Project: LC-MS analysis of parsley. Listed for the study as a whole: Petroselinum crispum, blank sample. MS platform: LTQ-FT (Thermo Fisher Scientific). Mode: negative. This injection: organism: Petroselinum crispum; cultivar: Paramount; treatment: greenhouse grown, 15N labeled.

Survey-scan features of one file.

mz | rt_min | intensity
562.6773 | 11.05 | 4.4e4
904.4771 | 11.05 | 4.1e4
476.7181 | 11.05 | 3.6e4
348.8444 | 11.05 | 3.4e4
528.6799 | 11.05 | 2.4e4
650.5965 | 11.05 | 2.3e4
1078.3572 | 11.05 | 2.2e4
386.8002 | 11.08 | 9.3e4
812.5625 | 11.08 | 8.7e4
302.8389 | 11.08 | 6.0e4
898.5211 | 11.08 | 5.6e4
1064.4464 | 11.08 | 3.0e4
768.6029 | 11.08 | 2.6e4
726.6208 | 11.08 | 2.5e4
388.7985 | 11.08 | 2.3e4
852.5644 | 11.08 | 2.0e4
642.6801 | 11.08 | 1.9e4
936.5265 | 11.08 | 1.7e4
304.8370 | 11.08 | 1.6e4
806.6064 | 11.12 | 9.8e4
890.5673 | 11.12 | 7.6e4
974.5281 | 11.12 | 7.4e4
808.6042 | 11.12 | 6.9e4
556.7211 | 11.12 | 5.0e4
1058.4902 | 11.12 | 4.7e4
1142.4509 | 11.12 | 3.9e4
472.7598 | 11.12 | 3.4e4
1226.4123 | 11.12 | 3.0e4
874.5942 | 11.12 | 2.5e4
622.7100 | 11.12 | 2.2e4
765.6242 | 11.12 | 2.2e4
894.5604 | 11.12 | 2.1e4
810.6010 | 11.12 | 2.0e4
706.6710 | 11.12 | 2.0e4
680.6650 | 11.12 | 2.0e4
1310.3722 | 11.12 | 1.8e4
978.5246 | 11.12 | 1.8e4
726.6403 | 11.12 | 1.7e4
1228.4106 | 11.16 | 2.8e4
613.9083 | 11.16 | 2.7e4
736.6906 | 11.16 | 2.4e4
973.5494 | 11.16 | 2.4e4
1146.4496 | 11.16 | 1.8e4
1230.4094 | 11.16 | 1.6e4
333.0595 | 11.19 | 5.1e4
688.9584 | 11.19 | 4.0e4
581.6160 | 11.19 | 3.9e4
604.9981 | 11.19 | 3.7e4
526.2256 | 11.19 | 3.6e4
1011.5519 | 11.19 | 2.8e4
668.9048 | 11.19 | 2.6e4
752.8650 | 11.19 | 2.5e4
584.9432 | 11.19 | 2.0e4
802.7445 | 11.19 | 1.9e4
726.9140 | 11.19 | 1.7e4
700.7147 | 11.22 | 5.1e4
884.7064 | 11.22 | 4.2e4
532.7928 | 11.22 | 3.8e4
800.7457 | 11.22 | 3.7e4
510.9068 | 11.22 | 3.4e4
1056.5329 | 11.22 | 3.3e4
594.8677 | 11.22 | 3.1e4
1036.5596 | 11.22 | 3.0e4
678.8293 | 11.22 | 2.8e4
954.5961 | 11.22 | 2.7e4
1038.5583 | 11.22 | 2.7e4
1052.6295 | 11.22 | 2.6e4
968.6685 | 11.22 | 2.5e4
702.7122 | 11.22 | 2.3e4
448.8313 | 11.22 | 2.2e4
632.8234 | 11.22 | 2.2e4
970.6645 | 11.22 | 2.2e4
618.7517 | 11.22 | 2.1e4
716.7850 | 11.22 | 2.1e4
1122.5203 | 11.22 | 2.1e4
835.6424 | 11.22 | 2.0e4
1054.6270 | 11.22 | 1.9e4
793.6621 | 11.22 | 1.9e4
1136.5913 | 11.22 | 1.8e4
426.9453 | 11.22 | 1.8e4
762.7895 | 11.22 | 1.7e4
1003.5660 | 11.22 | 1.6e4
1052.5337 | 11.25 | 9.4e4
759.6681 | 11.25 | 6.3e4
1138.4932 | 11.25 | 5.9e4
1136.4946 | 11.25 | 5.3e4
758.6687 | 11.25 | 5.0e4
674.7086 | 11.25 | 4.9e4
888.6059 | 11.25 | 4.9e4
843.6297 | 11.25 | 4.7e4
784.6752 | 11.25 | 4.6e4
868.6373 | 11.25 | 4.5e4
804.6455 | 11.25 | 4.5e4
927.5909 | 11.25 | 4.4e4
616.7537 | 11.25 | 4.2e4
1222.4548 | 11.25 | 3.8e4
952.5989 | 11.25 | 3.7e4
972.5687 | 11.25 | 3.7e4
842.6298 | 11.25 | 3.6e4
926.5908 | 11.25 | 3.1e4
1220.4564 | 11.25 | 3.0e4
1012.5516 | 11.25 | 2.9e4
633.7281 | 11.25 | 2.7e4
786.6733 | 11.25 | 2.6e4
1306.4161 | 11.25 | 2.5e4
719.6888 | 11.25 | 2.4e4
919.6038 | 11.25 | 2.1e4
259.0228 | 11.25 | 1.9e4
1010.5529 | 11.25 | 1.9e4
751.6814 | 11.25 | 1.9e4
364.8699 | 11.25 | 1.8e4
877.6235 | 11.25 | 1.7e4
1179.4738 | 11.25 | 1.6e4
750.6826 | 11.25 | 1.6e4
675.7074 | 11.29 | 4.4e4
870.6350 | 11.29 | 3.1e4
1095.5134 | 11.29 | 2.2e4
609.0655 | 11.29 | 1.9e4
534.7906 | 11.29 | 1.7e4
1390.3798 | 11.29 | 1.7e4
526.2171 | 11.33 | 3.5e4
650.0297 | 11.33 | 3.0e4
690.6491 | 11.33 | 2.9e4
480.4607 | 11.33 | 2.4e4
929.5726 | 11.33 | 2.1e4
1014.5317 | 11.33 | 2.0e4
442.0239 | 11.33 | 1.7e4
409.2818 | 11.33 | 1.7e4
974.5372 | 11.37 | 9.1e4
432.8153 | 11.37 | 8.6e4
892.5754 | 11.37 | 8.3e4
724.6525 | 11.37 | 8.2e4
976.5354 | 11.37 | 7.5e4
1058.4990 | 11.37 | 6.7e4
686.6961 | 11.37 | 5.6e4
554.7325 | 11.37 | 5.5e4
638.6930 | 11.37 | 5.4e4
348.8537 | 11.37 | 5.1e4
1144.4580 | 11.37 | 4.7e4
602.7356 | 11.37 | 4.6e4
736.6690 | 11.37 | 4.4e4
652.7088 | 11.37 | 4.2e4
518.7745 | 11.37 | 4.2e4
1182.4157 | 11.37 | 3.6e4
1142.4616 | 11.37 | 3.3e4
470.7712 | 11.37 | 3.2e4
640.6915 | 11.37 | 3.2e4
1312.3759 | 11.37 | 2.6e4
762.6489 | 11.37 | 2.6e4
1062.4979 | 11.37 | 2.5e4
1180.4159 | 11.37 | 2.4e4
803.6317 | 11.37 | 2.4e4
846.6105 | 11.37 | 2.3e4
706.6802 | 11.37 | 2.3e4
845.6117 | 11.37 | 2.3e4
931.5724 | 11.37 | 2.3e4
958.5622 | 11.37 | 2.2e4
556.7307 | 11.37 | 2.2e4
930.5720 | 11.37 | 2.1e4
805.6295 | 11.37 | 2.0e4
894.5733 | 11.37 | 1.9e4
1057.5118 | 11.37 | 1.8e4
581.5960 | 11.41 | 4.3e4
526.2089 | 11.41 | 3.7e4
613.9065 | 11.41 | 3.0e4
761.6551 | 11.41 | 2.9e4
552.7631 | 11.41 | 2.7e4
810.6126 | 11.41 | 2.5e4
480.4541 | 11.41 | 2.3e4
889.5905 | 11.41 | 2.3e4
978.5362 | 11.41 | 2.1e4
1184.4133 | 11.41 | 2.0e4
719.6701 | 11.41 | 2.0e4
720.6840 | 11.45 | 4.1e4
636.7236 | 11.45 | 3.2e4
803.6495 | 11.45 | 2.9e4
552.5196 | 11.45 | 2.4e4
468.8013 | 11.45 | 1.9e4
466.8034 | 11.49 | 9.2e4
212.9213 | 11.49 | 5.6e4
1044.5021 | 11.49 | 5.3e4
212.9207 | 11.49 | 5.3e4
650.0376 | 11.49 | 4.5e4
298.8806 | 11.49 | 4.5e4
1128.4628 | 11.49 | 4.1e4
690.6646 | 11.49 | 3.4e4
838.6159 | 11.49 | 2.4e4
754.6537 | 11.49 | 2.2e4
807.7191 | 11.49 | 2.2e4
442.0309 | 11.49 | 2.1e4
723.7584 | 11.49 | 2.0e4
409.2877 | 11.49 | 1.8e4
540.7353 | 11.53 | 8.7e4
454.7763 | 11.53 | 8.6e4
960.5400 | 11.53 | 8.5e4
874.5820 | 11.53 | 8.4e4
958.5427 | 11.53 | 8.0e4
782.5889 | 11.53 | 5.0e4
794.6160 | 11.53 | 4.7e4
581.6292 | 11.53 | 4.5e4
